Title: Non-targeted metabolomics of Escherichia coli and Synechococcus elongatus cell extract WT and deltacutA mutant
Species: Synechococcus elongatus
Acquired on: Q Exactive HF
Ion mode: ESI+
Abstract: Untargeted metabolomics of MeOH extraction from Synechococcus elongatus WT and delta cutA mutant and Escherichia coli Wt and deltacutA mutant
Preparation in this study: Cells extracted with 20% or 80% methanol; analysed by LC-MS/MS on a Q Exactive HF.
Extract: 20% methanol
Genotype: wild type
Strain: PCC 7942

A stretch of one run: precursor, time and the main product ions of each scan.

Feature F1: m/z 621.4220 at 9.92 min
74.0969,999 147.1856,89 161.1684,29 183.1621,465 185.1593,101 216.8792,149 303.3341,42 564.9361,24

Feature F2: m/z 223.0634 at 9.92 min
51.8939,50 56.9654,175 73.0476,56 73.0900,48 78.0677,57 91.0579,109 102.8528,50 110.0437,52
112.9911,64 131.0016,348 149.0120,999 167.0228,159 171.0139,142 197.0657,70 223.0639,156

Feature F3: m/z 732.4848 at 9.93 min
74.0969,999 147.1853,181 183.1622,652 185.1590,331 206.9749,35 224.2590,45 224.8952,33 294.2252,43
296.0970,30 303.3517,38 435.1867,38 476.3104,31 634.8442,45

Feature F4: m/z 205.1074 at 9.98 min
74.0967,22 137.0083,81 153.0035,233 155.0190,274 156.9977,24 171.0140,999 179.0557,24 194.0293,38
197.0661,207

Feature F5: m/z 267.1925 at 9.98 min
67.0550,150 73.0471,267 81.0696,123 93.0700,249 107.0856,173 249.1846,149 267.1931,999

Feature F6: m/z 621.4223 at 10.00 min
66.9965,24 74.0970,999 147.1860,116 156.0519,25 164.9177,26 183.1624,551 185.1595,156 303.3318,30
354.1164,26 460.6820,28 540.8626,26 598.4521,27

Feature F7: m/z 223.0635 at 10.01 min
56.9655,116 65.0980,49 73.0472,80 91.0577,72 97.8616,53 131.0013,360 149.0122,999 167.0235,297
172.0280,90 197.0687,55 207.0346,64

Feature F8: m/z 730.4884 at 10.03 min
74.0970,999 135.1733,27 147.1853,166 183.1623,940 185.1588,198 218.1494,53 218.1746,93 292.2268,49
303.3204,37 342.9520,24 350.3504,27 546.8528,25 598.1276,27 629.2896,25

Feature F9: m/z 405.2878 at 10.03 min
74.0970,999 85.9568,59 175.0157,298 178.0878,51 224.1764,60 224.2662,63 231.0773,183 308.8286,53

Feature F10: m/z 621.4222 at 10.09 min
74.0970,999 106.0816,22 147.1855,112 183.1622,468 185.1600,96 396.7261,24 558.3216,26

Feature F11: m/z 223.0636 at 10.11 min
54.0828,55 56.9656,257 73.0475,109 91.0579,132 97.0357,56 100.9914,78 131.0014,468 149.0123,999
167.0232,263 207.0323,69 209.0117,84 223.0648,143

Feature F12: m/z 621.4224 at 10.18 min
74.0970,999 147.1854,106 183.1622,532 185.1585,130 353.3824,25

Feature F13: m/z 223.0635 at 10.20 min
56.9655,202 73.0474,125 81.0701,56 91.0573,107 109.1174,66 112.9911,69 131.0016,469 149.0119,999
167.0228,249 172.0282,71 209.0119,96

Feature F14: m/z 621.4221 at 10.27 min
74.0969,999 80.9020,23 147.1854,72 183.1621,505 185.1586,101 216.7511,81 216.7777,87 303.3396,37
401.1069,24 412.0224,24

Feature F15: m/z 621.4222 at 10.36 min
69.0924,23 74.0969,999 147.1852,116 183.1621,498 185.1588,144 216.7505,65 216.7770,108 242.7368,26
303.3413,41

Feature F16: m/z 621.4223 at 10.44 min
74.0970,999 126.9712,22 147.1854,92 183.1622,503 185.1594,130 205.0143,21 273.9745,21 303.3145,46

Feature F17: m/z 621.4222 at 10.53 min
74.0970,999 147.1856,90 183.1622,471 185.1593,132 303.3330,58 310.8397,21

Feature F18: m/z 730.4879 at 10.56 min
60.0593,23 74.0969,999 147.1855,103 183.1621,803 185.1587,152 219.9462,49 219.9706,39 292.2308,36
416.9622,22

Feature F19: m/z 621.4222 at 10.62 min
74.0970,999 147.1854,107 156.0297,25 179.0682,21 183.1622,553 185.1592,106 221.0602,56 431.9954,24
613.9830,26

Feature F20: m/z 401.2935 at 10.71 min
74.0969,999 147.1854,41 183.1628,119 183.1784,22 216.7829,119 303.3380,42

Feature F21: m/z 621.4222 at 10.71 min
53.0601,21 74.0969,999 147.1855,132 183.1623,479 185.1584,112 303.3306,30

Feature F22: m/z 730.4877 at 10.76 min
74.0969,999 112.0654,30 147.1855,123 183.1621,998 185.1583,165 216.8593,77 216.8856,145 247.9401,28
292.2260,47 303.3181,48

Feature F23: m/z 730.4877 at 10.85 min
51.0577,24 70.9481,25 74.0970,999 147.1857,111 172.9048,25 176.8839,24 183.1622,939 185.1591,119
194.2333,22 219.9655,80 292.2282,30 294.2239,33 392.8670,31 403.2904,33 510.9735,26

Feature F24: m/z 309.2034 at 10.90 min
218.1961,171 218.2219,144 277.9704,64 309.2031,999

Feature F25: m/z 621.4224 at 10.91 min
74.0970,999 147.1853,72 167.0367,21 183.1622,562 185.1591,107 195.8007,23 214.8727,22 225.9558,22
262.8551,22 303.3215,48

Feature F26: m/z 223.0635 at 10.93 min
56.9655,146 73.0469,118 91.0580,163 92.9094,76 95.0858,82 112.9915,94 131.0016,378 149.0121,999
167.0227,222 181.1603,68

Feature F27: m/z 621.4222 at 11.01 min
74.0969,999 147.1852,112 183.1621,465 185.1591,132 303.3256,70

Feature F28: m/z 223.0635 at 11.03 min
56.9654,165 61.9125,66 73.0473,141 91.0576,113 98.9754,72 131.0014,410 149.0123,999 167.0226,273
209.0114,92 223.0655,139

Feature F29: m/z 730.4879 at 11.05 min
74.0970,999 147.1855,176 157.1990,25 183.1621,869 185.1595,157 223.1004,51 264.2425,27 292.2296,40
327.9362,29 485.4111,40 721.9991,32

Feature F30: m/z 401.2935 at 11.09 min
57.0707,23 70.9818,26 71.9773,23 73.0490,21 74.0970,999 82.0266,23 183.1615,99 218.1758,112
291.1633,218 293.1525,28 303.3331,40 309.1730,617 327.1844,225 350.2039,38

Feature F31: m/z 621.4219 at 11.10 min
74.0969,999 147.1851,78 183.1623,506 185.1586,132 224.2771,66 374.2398,49 494.2343,52

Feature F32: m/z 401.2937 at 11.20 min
57.0706,23 74.0970,999 147.1855,46 183.1623,147 291.1621,35 303.3074,37 309.1736,162 327.1848,91
332.1900,21

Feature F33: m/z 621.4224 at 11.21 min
74.0970,999 147.1854,93 183.1624,581 185.1590,112 224.2651,40 370.9871,28

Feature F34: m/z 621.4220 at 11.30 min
54.0633,28 74.0970,999 97.0953,29 110.1233,31 147.1854,98 183.1621,687 185.1585,139 406.1679,33
510.7327,30 539.4944,31

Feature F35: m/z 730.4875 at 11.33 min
74.0969,999 129.9521,31 147.1855,175 183.1622,906 185.1595,183 219.9512,63 219.9758,53 294.2245,29
721.5089,27

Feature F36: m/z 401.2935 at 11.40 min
74.0970,999 123.8745,23 147.1852,38 183.1622,101 217.0826,168 303.3230,42

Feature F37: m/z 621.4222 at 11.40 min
74.0970,999 87.9898,21 92.0796,24 147.1855,89 183.1620,465 185.1592,124 224.2710,33 457.0170,26
461.9380,26 528.8142,25

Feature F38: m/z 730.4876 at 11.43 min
57.0706,35 66.0461,39 74.0970,999 135.0804,32 147.1853,133 183.1624,975 185.1595,159 192.9950,31
219.9697,71

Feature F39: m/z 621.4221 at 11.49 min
74.0970,999 147.1859,137 183.1621,521 185.1588,136 217.0814,185 303.3271,57

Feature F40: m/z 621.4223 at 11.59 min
74.0970,999 90.9176,25 135.9398,28 147.1859,93 183.1622,438 185.1596,121 224.2594,45 303.3230,34
325.2832,32 411.9115,30 573.6075,27
